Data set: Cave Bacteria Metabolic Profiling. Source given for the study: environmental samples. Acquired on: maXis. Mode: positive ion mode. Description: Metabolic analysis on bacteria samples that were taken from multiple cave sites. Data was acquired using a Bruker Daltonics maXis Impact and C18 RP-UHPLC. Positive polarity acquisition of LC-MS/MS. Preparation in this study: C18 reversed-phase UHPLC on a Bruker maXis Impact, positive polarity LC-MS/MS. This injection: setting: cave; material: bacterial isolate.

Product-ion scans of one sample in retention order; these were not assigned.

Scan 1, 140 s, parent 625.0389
x = [125.9912,245.9385,269.9364,289.9421,331.9512,351.9575,353.9553,393.9703,413.9741,415.9733,455.9846,457.9807,475.9923,477.9870,478.9875,540.0052,541.0071,558.0154,559.0173,622.0286,623.0308]
height = [1,1,1,2,3,2,1,4,2,3,3,1,4,5,1,14,4,4,1,100,31]

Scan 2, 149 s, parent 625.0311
x = [125.9906,204.9731,247.9333,269.9363,289.9423,291.9373,311.9447,329.9573,331.9526,333.9494,351.9605,353.9553,373.9648,393.9705,395.9662,413.9751,415.9735,455.9863,475.9901,477.9889,478.9930,540.0045,541.0087,542.0056,558.0144,559.0200,622.0283,623.0310]
height = [1,1,1,1,1,1,1,1,3,1,2,1,1,4,1,3,2,4,4,8,1,14,4,1,5,2,100,35]

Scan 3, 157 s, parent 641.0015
x = [150.9370,188.0076,197.0482,204.9841,221.0923,233.0063,259.0504,287.1235,298.2261,309.9382,320.0098,331.2076,332.2068,334.9369,336.6890,351.9213,355.1767,383.0076,412.8852,417.9738,443.4828,447.3171,538.0190,562.0385,568.1766,602.0202,604.0305,622.0382]
height = [18,16,18,17,15,17,17,15,16,19,16,15,15,17,15,16,17,17,15,20,15,20,19,16,17,100,17,15]

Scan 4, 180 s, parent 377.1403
x = [86.0572,127.1111,128.9893,136.9329,149.0431,151.0226,154.0275,170.1172,172.0959,183.0100,195.1138,197.0297,201.9560,216.0059,221.0793,271.0005,281.1796,281.9268,310.8701,313.2021,316.9558,319.1349,320.1400,324.9432,329.2081,355.1958,357.2221,377.1414]
height = [9,10,11,9,9,10,9,12,10,10,10,9,9,10,9,9,10,9,9,12,9,67,15,9,11,9,9,100]

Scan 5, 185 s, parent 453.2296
x = [116.0496,138.0586,156.9722,172.0955,189.0230,207.0499,217.9324,219.0166,233.0711,251.0793,251.1234,277.0957,308.3377,317.7915,332.2216,338.1828,341.2334,342.2449,343.1577,359.3136,365.1450,407.1539,409.0412,409.1773,435.2199,436.2213,437.2278,453.2300]
height = [10,12,11,15,11,12,11,10,10,12,12,11,10,10,11,13,13,11,11,10,15,11,10,19,100,21,16,92]

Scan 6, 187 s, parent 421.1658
x = [87.0440,102.9488,122.9833,134.9846,172.0991,195.1248,202.1081,231.0806,241.0950,246.1553,277.0894,296.1394,305.1561,306.0522,308.8649,331.2183,339.1988,341.2298,355.1867,357.2122,361.0790,363.1608,364.1668,365.1761,375.2089,376.2178,393.2285,421.1682]
height = [4,4,3,3,4,3,5,3,3,3,4,4,4,4,3,9,6,6,4,5,4,53,12,5,4,4,3,100]

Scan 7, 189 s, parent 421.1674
x = [87.0474,127.0907,149.0236,153.0430,155.9576,157.0394,158.0798,159.0435,184.8674,202.1088,241.1135,272.1338,277.1773,295.1960,313.2037,331.2116,332.2226,337.1811,345.1932,355.1968,357.2158,363.0933,363.1610,363.2170,364.1624,375.2156,397.9450,421.1673]
height = [5,5,5,6,6,5,5,5,5,10,6,6,6,8,7,16,6,8,5,9,7,6,58,8,9,9,5,100]

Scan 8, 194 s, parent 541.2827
x = [130.0502,172.0966,214.1255,254.1005,294.9297,316.9095,335.3992,337.1051,358.2591,379.2977,394.0764,411.9407,420.4036,442.4725,451.4890,451.9833,475.1697,477.2566,478.7816,492.9688,498.4700,512.2238,523.1370,523.2719,524.2797,525.2738,539.1107,541.2817]
height = [3,3,3,3,3,3,3,4,3,4,3,3,3,3,3,4,4,3,3,3,3,3,3,43,13,3,3,100]

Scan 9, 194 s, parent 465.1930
x = [90.0618,102.9771,125.0064,141.9546,142.9784,157.0966,184.0089,212.8969,275.1227,277.8561,286.1308,297.0191,306.8698,313.2049,329.6612,337.0941,349.1824,350.1842,363.1661,375.4055,390.1638,394.1857,407.1862,407.2660,408.1930,409.1948,409.2375,465.1921]
height = [2,2,1,1,2,2,1,1,1,2,2,1,1,2,1,1,5,5,1,2,1,1,58,2,7,2,2,100]

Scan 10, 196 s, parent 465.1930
x = [91.1157,110.0706,151.0372,167.1255,172.0977,173.0489,173.9942,184.0898,186.0097,192.8877,238.1165,240.0960,254.0981,267.1593,308.2014,332.2105,339.2105,349.1954,363.1480,388.4538,393.2560,403.2044,407.1890,408.2027,409.1848,419.1891,421.2314,465.1931]
height = [10,10,12,10,20,10,10,11,12,11,13,14,13,10,12,14,10,15,11,10,11,11,64,15,11,12,10,100]

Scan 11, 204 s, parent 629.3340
x = [107.9681,149.0625,150.0567,172.1005,178.1007,230.1328,249.1458,264.9545,267.0618,277.1243,285.0424,331.2330,358.0585,413.2735,420.0002,480.9153,485.4070,492.1130,495.2577,515.3146,524.2424,559.2617,563.1041,585.2809,606.8613,611.3170,612.3287,629.3325]
height = [5,5,4,6,6,4,4,5,5,7,5,4,5,4,4,4,4,6,5,4,4,5,5,5,4,22,7,100]

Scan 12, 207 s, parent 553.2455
x = [87.0428,130.0842,172.0948,184.0332,184.9539,186.1098,214.9320,217.1144,271.0822,284.1337,297.9448,309.0256,311.9643,313.1956,320.9636,330.0367,337.1037,355.0832,371.9970,372.9408,387.4437,418.8319,435.0881,451.0372,495.2351,512.2958,545.9538,553.2448]
height = [6,6,6,6,6,5,6,6,5,5,6,5,5,6,8,5,5,6,5,5,6,6,5,6,43,5,6,100]

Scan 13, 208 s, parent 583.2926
x = [109.0988,175.0657,186.1140,204.0915,289.0941,297.9140,331.9426,337.1072,355.7391,363.0155,388.8889,413.9807,425.1297,445.4568,452.2159,454.8828,464.9817,503.2702,525.2844,525.3603,526.2884,558.0156,559.2289,564.5108,578.3953,578.6643,581.1954,583.2934]
height = [1,1,1,1,1,1,1,1,1,2,1,1,1,1,1,1,1,1,11,2,2,2,1,1,2,1,1,100]

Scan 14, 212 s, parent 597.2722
x = [142.0837,150.0056,185.1026,186.1127,203.0572,209.1517,260.9608,286.0535,330.2389,332.1308,337.1780,339.6537,383.0349,392.1845,417.1334,419.1248,443.0685,452.9219,459.2429,474.0048,475.3474,484.1683,491.1345,516.8726,523.2460,539.2838,555.2028,597.2713]
height = [8,10,8,10,10,8,8,8,9,8,8,11,10,10,10,9,8,8,8,9,8,9,8,9,8,14,9,100]

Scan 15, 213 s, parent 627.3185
x = [172.0958,194.9443,229.0966,230.9235,247.9455,282.1235,315.1215,329.8813,389.0690,393.9737,410.6667,413.9724,415.4135,415.9606,435.2453,436.8602,455.1968,458.0018,540.0030,540.0911,540.4314,561.0164,570.3168,590.2441,604.0247,624.0298,625.0333,627.3181]
height = [4,6,5,5,5,5,5,7,4,5,5,5,5,5,6,5,5,5,7,5,5,5,8,7,5,50,13,100]

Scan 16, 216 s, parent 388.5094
x = [100.0767,115.9620,133.9692,135.1152,136.9351,147.0356,149.0222,160.9978,163.0442,209.0712,209.9401,212.0916,225.0886,229.9231,240.0806,244.8689,248.1083,260.9960,297.9894,299.0644,309.1793,313.0571,313.8348,314.1695,323.2503,330.1775,340.1814,347.9797]
height = [12,19,15,10,10,13,100,10,11,10,9,9,10,10,21,10,10,13,11,12,11,10,10,10,11,10,10,11]

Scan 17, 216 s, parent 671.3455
x = [160.9897,172.0984,173.0724,186.1154,187.9613,220.9801,231.0987,319.1073,333.9482,376.7855,393.1574,393.9816,435.9799,444.1361,452.9007,480.0002,540.0027,541.0231,557.1717,557.2937,562.0150,602.0154,622.0263,623.0328,624.0349,635.9705,659.2136,671.3411]
height = [5,5,7,7,5,5,6,5,5,5,5,6,5,6,8,5,6,6,5,5,5,6,6,8,6,5,5,100]

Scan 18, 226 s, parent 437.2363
x = [91.0530,94.0631,110.9712,139.9639,185.9988,204.0886,207.0955,215.0193,217.0148,220.8737,221.0805,228.0147,251.0948,254.9523,260.3285,263.1520,268.8872,296.9471,308.8054,312.8847,337.0685,345.0860,353.9677,376.7854,387.2743,399.0599,435.1460,437.2376]
height = [9,9,10,14,11,9,9,9,9,9,12,9,9,10,10,11,9,10,11,14,11,12,10,10,11,9,10,100]

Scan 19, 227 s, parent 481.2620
x = [105.0346,129.1021,175.1051,200.9289,206.9010,214.9873,215.0426,223.9924,235.1656,245.1396,252.1290,253.1089,266.9100,318.0783,319.1996,331.2112,339.2178,339.8624,361.0448,363.1138,398.2523,412.9781,423.2041,432.2565,445.3224,460.1505,465.8606,481.2595]
height = [11,16,12,12,14,12,14,17,11,12,11,11,11,12,11,13,16,11,12,12,11,12,12,13,13,14,12,100]

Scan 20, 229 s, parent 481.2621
x = [87.0428,128.9892,159.0936,172.1029,176.9883,184.9890,202.1028,205.9558,222.0748,250.1289,258.9065,287.8719,289.0468,289.1279,293.0789,316.9450,324.9860,332.2178,339.0532,348.1763,358.7974,380.9759,391.9681,437.2094,462.9137,463.1447,479.7521,481.2616]
height = [26,13,11,13,13,14,11,12,12,12,12,11,12,13,17,12,15,13,12,12,18,11,12,11,11,14,13,100]

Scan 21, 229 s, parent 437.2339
x = [87.0428,98.9822,130.1024,136.9305,181.0468,197.0566,198.0149,206.9754,229.0569,233.1855,234.9189,254.1025,255.8928,276.1689,291.9672,295.1938,295.8624,303.1138,313.2098,317.1538,319.9246,325.9579,336.8570,359.2079,376.1800,385.0567,408.0165,437.2343]
height = [11,15,10,19,12,11,12,12,12,13,12,17,14,12,13,14,13,11,11,18,14,13,11,11,15,11,10,100]

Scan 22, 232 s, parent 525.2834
x = [101.0607,114.0560,156.9796,158.0825,176.9169,192.0797,202.9119,240.0252,246.9263,265.0905,284.8344,299.9761,313.2133,341.2389,350.7776,390.9259,393.2285,395.7039,399.1157,412.9621,420.4771,424.2849,459.1450,463.1618,469.1832,497.8490,523.2812,525.2899]
height = [11,8,9,9,10,8,9,8,9,10,8,8,8,9,8,8,9,9,8,9,8,8,10,8,8,8,12,100]

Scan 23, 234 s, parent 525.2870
x = [135.1175,137.0072,149.0600,157.1365,186.1091,202.0162,203.0138,205.8958,245.0712,259.1784,268.1218,275.1094,289.9396,299.0781,323.2380,331.2113,335.0898,369.8034,389.1357,398.9012,426.2363,427.0363,438.7069,451.5058,453.0996,460.9228,495.1559,525.2881]
height = [11,9,9,8,9,8,9,8,9,8,8,8,8,8,9,11,8,10,9,8,10,8,8,12,9,9,10,100]

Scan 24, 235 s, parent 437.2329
x = [83.0196,88.9335,97.9702,115.9596,141.9558,154.9935,158.0823,167.0381,174.9657,178.0821,179.0330,189.0448,233.1581,244.9372,273.9863,287.2752,291.0848,295.1911,308.8719,311.2309,313.1964,331.2103,356.9322,388.8770,393.2994,421.2110,435.1046,437.2353]
height = [10,13,12,11,10,10,10,11,9,12,12,14,10,11,11,10,10,18,12,10,10,11,10,11,11,12,15,100]

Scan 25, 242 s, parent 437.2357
x = [106.0353,149.0212,154.9959,156.9945,164.9175,171.0933,183.0287,184.0278,193.1224,193.9382,235.0923,271.2197,271.2491,272.0780,288.1384,295.9308,306.1877,313.2049,334.6824,337.9304,355.0308,360.0749,360.8561,368.7874,374.0933,376.2340,401.2630,437.2333]
height = [8,8,10,8,10,8,7,7,9,8,8,9,9,8,8,7,9,9,9,9,8,10,8,9,8,8,10,100]

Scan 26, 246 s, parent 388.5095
x = [115.9585,121.0304,125.9684,126.9721,148.8975,149.0221,188.9902,201.1658,202.0633,207.8888,233.1430,243.0930,262.9265,277.9424,287.0765,289.9464,291.1222,295.8898,304.1980,305.0758,313.2050,322.1185,327.1829,330.7702,331.9625,345.9878,351.9737,361.1659]
height = [22,9,10,10,9,100,9,9,9,8,9,11,11,12,10,9,10,10,9,9,11,10,9,9,13,11,12,9]

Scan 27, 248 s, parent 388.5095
x = [84.9598,98.9744,101.0597,105.0307,106.0456,115.9576,120.0777,129.0525,130.9359,133.1011,145.0180,149.0225,150.9738,157.0571,173.0020,181.8100,191.0288,207.0499,215.9533,229.8255,237.8223,243.2109,246.9198,265.1651,268.0635,309.2055,329.0410,337.9781]
height = [12,14,16,12,15,20,13,13,12,13,13,100,14,16,14,15,14,13,13,12,12,17,13,12,12,12,17,16]

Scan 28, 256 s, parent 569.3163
x = [117.0689,145.0729,148.9847,255.0349,275.1654,295.1959,297.0670,298.0614,318.9084,329.0478,337.1035,339.1884,345.0232,345.2226,350.9077,356.1664,376.0873,377.2563,390.9414,392.3340,409.0931,418.4535,426.5105,441.1333,497.2002,510.9467,510.9782,569.3128]
height = [17,17,14,20,14,12,13,15,13,17,12,14,15,13,14,14,13,15,14,17,14,16,16,13,13,15,13,100]

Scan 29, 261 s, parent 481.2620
x = [140.0839,144.0687,156.9348,160.9822,162.9300,163.0392,170.0238,172.1024,249.1960,251.1657,252.8177,260.9415,283.2666,290.9458,292.0250,301.9624,349.8921,361.9558,367.1325,375.4359,386.6811,387.1700,408.6632,408.8039,410.0910,413.0607,415.1462,481.2609]
height = [9,8,8,9,7,9,8,7,7,7,8,8,8,8,7,8,8,8,7,7,8,13,9,7,10,7,8,100]

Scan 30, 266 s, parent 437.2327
x = [84.9580,107.0119,112.0734,115.0410,144.9270,170.0031,172.1037,183.1148,193.9604,208.9678,210.9408,240.9223,250.9407,251.1517,260.1555,313.2015,325.1904,331.2513,331.9593,353.8446,356.0504,358.0411,367.8681,369.1846,382.4673,384.9944,393.0039,437.2354]
height = [14,13,17,12,13,13,12,13,12,12,12,12,13,12,12,12,12,12,12,12,14,12,12,13,12,14,12,100]

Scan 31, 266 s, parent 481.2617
x = [143.9881,155.9353,157.1166,158.0799,158.9258,160.0780,174.9055,186.1046,187.9423,190.1232,219.0960,238.9701,247.0981,252.9284,256.1855,258.2417,258.9546,278.9341,289.9532,301.1168,317.1468,318.9370,331.1427,373.8743,398.4569,417.4054,435.1255,481.2618]
height = [9,8,12,8,7,8,7,8,7,8,10,7,8,9,8,8,9,9,8,10,9,8,7,11,7,7,8,100]

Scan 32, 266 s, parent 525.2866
x = [158.0749,164.9328,169.0662,183.0691,200.9206,226.9026,247.0878,248.9075,262.8941,272.2618,282.8854,283.0158,287.0564,290.0074,292.9463,305.1800,311.0978,338.9947,380.9527,384.9047,409.0009,413.1480,413.3541,415.3489,463.1705,487.9330,506.3386,525.2861]
height = [5,5,6,5,5,5,7,5,6,5,6,5,7,7,5,5,6,6,7,5,6,6,6,6,6,8,6,100]

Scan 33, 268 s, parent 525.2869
x = [102.9751,112.0713,158.9934,172.0993,189.0804,189.9972,201.0418,210.0439,216.0759,236.9892,262.9233,274.8854,281.0163,299.3534,304.3229,317.0442,325.9329,355.1695,360.9696,368.1083,373.2122,381.3330,415.9852,457.7449,466.0712,506.7591,523.2145,525.2865]
height = [8,9,8,8,9,8,9,11,9,9,8,9,13,12,9,9,8,9,8,8,9,8,9,8,8,9,8,100]

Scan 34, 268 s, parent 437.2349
x = [84.9639,86.0609,130.0833,142.0033,149.0237,173.1043,180.9853,198.0877,199.0260,205.9330,213.1494,217.0442,226.1098,228.0809,235.0988,249.1365,253.0897,259.8959,290.1665,298.8996,322.8646,325.2729,348.3582,379.0850,379.1663,391.2209,403.0091,437.2349]
height = [13,11,10,9,8,9,10,9,9,11,9,11,10,9,8,9,9,9,11,9,9,8,8,9,9,9,10,100]

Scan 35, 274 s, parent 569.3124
x = [87.0409,107.0859,130.0979,172.0916,185.0486,191.0231,227.0641,232.9274,247.0786,267.1494,275.9012,285.1363,301.1304,306.6817,318.8906,323.9511,326.8268,326.8627,337.1049,354.8733,400.9364,417.0478,425.0544,436.0877,449.8473,472.9234,489.1320,569.3073]
height = [11,14,17,16,11,11,13,12,11,11,11,12,15,13,11,11,11,17,12,14,13,12,15,13,13,12,13,100]

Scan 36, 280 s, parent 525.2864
x = [145.0155,172.0932,173.1091,214.0905,227.0672,227.0882,256.1281,259.1368,261.9346,263.0521,268.0307,279.9408,304.9889,322.8966,329.1849,331.2294,334.9588,341.2344,347.1940,365.4129,385.7395,391.1221,397.4861,434.4663,475.9918,478.7425,514.6559,525.2870]
height = [9,11,10,10,10,12,10,10,11,11,10,10,10,10,13,10,13,9,10,10,13,12,11,10,11,11,10,100]

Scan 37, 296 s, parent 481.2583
x = [108.9452,127.0482,161.0123,172.0948,172.1349,173.1221,181.0895,188.0375,193.1444,233.0579,249.1049,250.9342,254.0992,282.9587,302.1938,322.1540,329.8849,331.1063,355.0081,378.0095,379.6770,383.3616,396.7957,418.1629,424.4358,436.1749,479.2524,481.2625]
height = [8,8,8,20,11,8,7,7,8,8,8,7,7,7,7,7,10,10,7,8,7,9,7,8,7,7,8,100]

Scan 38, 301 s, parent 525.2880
x = [118.0712,130.0842,144.0696,172.0912,177.0174,205.9244,210.0986,215.0253,218.0586,227.0014,267.1139,307.9643,313.1835,322.0614,322.9932,331.2051,341.2388,343.3639,366.3903,377.3839,389.9244,392.8975,406.2197,439.0818,464.9989,465.2031,475.1698,525.2874]
height = [10,9,8,9,9,9,8,9,8,8,10,9,8,8,8,9,12,10,8,10,8,8,8,8,9,8,8,100]

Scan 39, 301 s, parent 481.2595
x = [101.0637,135.0066,144.8097,161.0024,163.1077,181.1003,196.0951,214.9291,219.0136,225.0201,228.0718,232.1273,232.9488,232.9791,244.9468,259.3001,272.8492,275.0007,275.0733,323.9191,331.2090,332.0512,341.0069,376.2421,387.2012,400.4671,409.6805,481.2591]
height = [9,10,8,8,9,8,9,9,8,8,10,8,8,8,8,8,8,8,8,7,11,9,9,8,8,8,8,100]

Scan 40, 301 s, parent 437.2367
x = [84.9415,93.0671,116.0688,116.9419,125.9951,136.9049,149.0261,159.9774,202.9487,206.9326,207.9719,214.9203,217.9902,221.0186,267.0544,276.9788,280.8996,311.1679,313.2069,331.2171,341.0069,341.2323,349.9590,354.0278,363.9857,364.8775,433.1002,437.2355]
height = [14,14,14,10,12,10,13,10,10,11,10,11,12,10,10,10,10,11,10,17,11,11,10,12,11,11,10,100]

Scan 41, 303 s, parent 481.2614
x = [128.9735,149.0917,159.0260,165.9660,172.0953,186.1088,212.9173,254.0946,257.0357,267.1010,273.1875,292.1780,297.2043,297.9862,332.8886,333.9957,357.2052,378.8335,390.0776,407.1779,408.0006,411.0337,415.1707,426.2113,456.3044,470.8900,474.2735,481.2598]
height = [10,8,8,7,24,7,9,8,7,8,11,8,7,9,7,7,8,9,9,8,7,8,12,8,8,9,8,100]

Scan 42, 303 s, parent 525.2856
x = [130.9677,140.0652,155.0134,156.0196,179.0012,188.9383,208.9190,233.0824,250.9344,257.0963,267.2699,278.8811,302.0627,313.2026,320.3871,323.1826,343.9388,359.2458,398.8578,403.4961,409.0251,419.1861,437.1514,441.1190,462.0461,465.9811,481.1641,525.2881]
height = [10,9,9,10,8,10,10,10,10,9,9,9,8,9,9,10,9,11,9,9,9,12,9,13,9,9,9,100]

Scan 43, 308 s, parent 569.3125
x = [86.0590,112.9970,137.1376,172.0975,179.0703,220.9299,226.9894,254.1005,262.3144,265.8580,273.0429,275.1029,305.1764,307.1790,329.0011,331.2077,332.2178,355.0608,356.1291,363.0761,370.9244,385.0490,393.8515,420.0695,428.3107,479.2298,527.2095,569.3157]
height = [11,11,12,21,10,12,10,11,12,10,11,11,11,10,11,15,12,10,12,11,10,10,12,10,13,11,11,100]

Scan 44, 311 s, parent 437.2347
x = [84.9561,158.9332,168.0596,183.1013,193.9493,201.0924,217.1151,222.0333,227.0612,255.0889,275.0798,285.1364,290.0479,293.1640,295.2045,303.0999,313.2003,317.2053,331.2165,352.0445,353.9476,360.9165,361.2835,365.2192,366.9992,370.0329,433.1291,437.2338]
height = [9,7,8,8,9,8,7,8,8,9,8,7,9,8,8,11,8,8,8,8,8,8,10,8,8,7,8,100]

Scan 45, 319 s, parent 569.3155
x = [125.0531,126.1023,162.9682,166.9534,199.9949,218.0352,233.0791,253.1181,254.0931,259.8510,276.0402,284.0534,287.1541,299.0061,328.1977,339.2803,355.9417,367.1136,391.0479,399.1714,401.0999,484.4967,499.1451,501.8266,506.1769,556.8906,566.9364,569.3123]
height = [12,9,13,9,9,10,10,11,9,9,9,9,10,9,9,9,12,9,9,9,12,9,9,9,10,10,9,100]

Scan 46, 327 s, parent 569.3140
x = [158.9357,158.9733,212.9084,223.0741,240.9931,249.0391,256.0231,259.0920,271.9105,285.0390,292.9632,319.0895,320.3548,344.1340,377.6850,389.2323,392.0742,397.0691,421.0763,427.2950,465.0201,465.9207,468.0169,475.0873,503.8945,519.1798,566.6378,569.3123]
height = [9,9,9,10,9,9,10,11,10,9,10,12,10,10,9,11,11,9,9,10,9,11,9,10,10,10,9,100]

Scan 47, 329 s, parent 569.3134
x = [113.0583,151.9718,157.1141,179.0357,204.9386,209.1603,257.9606,286.0669,310.7226,323.2861,335.9928,353.3024,360.9203,366.9878,376.3689,377.2911,382.0047,383.8757,386.8022,388.0229,400.1289,424.6694,427.1431,458.4934,481.0940,482.8235,526.2696,569.3140]
height = [9,10,11,11,10,9,12,9,10,9,9,9,9,10,9,10,11,10,11,11,9,10,9,10,11,10,10,100]

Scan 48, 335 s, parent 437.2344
x = [95.0838,113.0266,131.0018,170.9582,172.0987,172.9575,178.0715,179.0543,181.0548,186.1100,186.9217,188.9136,196.9171,212.1174,246.8825,268.9442,275.1109,287.1506,290.9356,293.0347,304.1113,305.1174,331.2142,356.2379,357.0600,361.0034,375.0628,437.2353]
height = [10,9,10,8,19,12,8,10,8,8,8,9,8,10,8,8,8,8,8,9,8,9,14,9,9,8,10,100]

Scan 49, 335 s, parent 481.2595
x = [128.9870,139.0061,158.0773,158.1223,159.0786,162.9377,175.0236,190.9189,209.0655,221.9386,225.0917,235.0713,239.0899,263.0619,274.0489,288.9691,292.1269,294.8580,299.0576,306.9744,313.2049,316.8282,320.8782,332.0114,339.2143,370.1553,424.2354,481.2602]
height = [8,8,7,9,9,7,8,8,8,7,7,7,9,7,7,8,8,8,8,8,8,8,7,7,8,8,11,100]

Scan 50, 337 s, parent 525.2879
x = [172.1006,186.1116,187.1175,204.0433,212.0827,220.9329,250.9155,261.9862,263.0942,263.1168,272.1273,280.8630,285.9830,292.9395,309.1340,341.2537,359.2399,361.2000,373.9512,375.0167,382.9806,389.9598,422.4809,457.2049,459.0727,463.1320,482.9315,525.2887]
height = [9,7,8,6,6,6,6,7,7,7,6,7,6,6,7,6,6,7,7,7,6,6,7,6,8,6,7,100]

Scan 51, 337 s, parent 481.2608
x = [115.0751,148.9873,158.0849,160.9923,191.0178,212.0965,213.0188,226.9026,228.0569,263.0974,265.1197,268.0732,299.8385,313.2031,317.1822,327.0714,328.1616,339.2201,341.1628,345.6588,375.0244,377.2295,395.8859,407.0094,414.2113,419.0436,443.1692,481.2592]
height = [7,7,6,6,6,7,6,6,6,8,6,6,7,7,6,6,6,6,6,6,6,6,7,6,6,6,6,100]
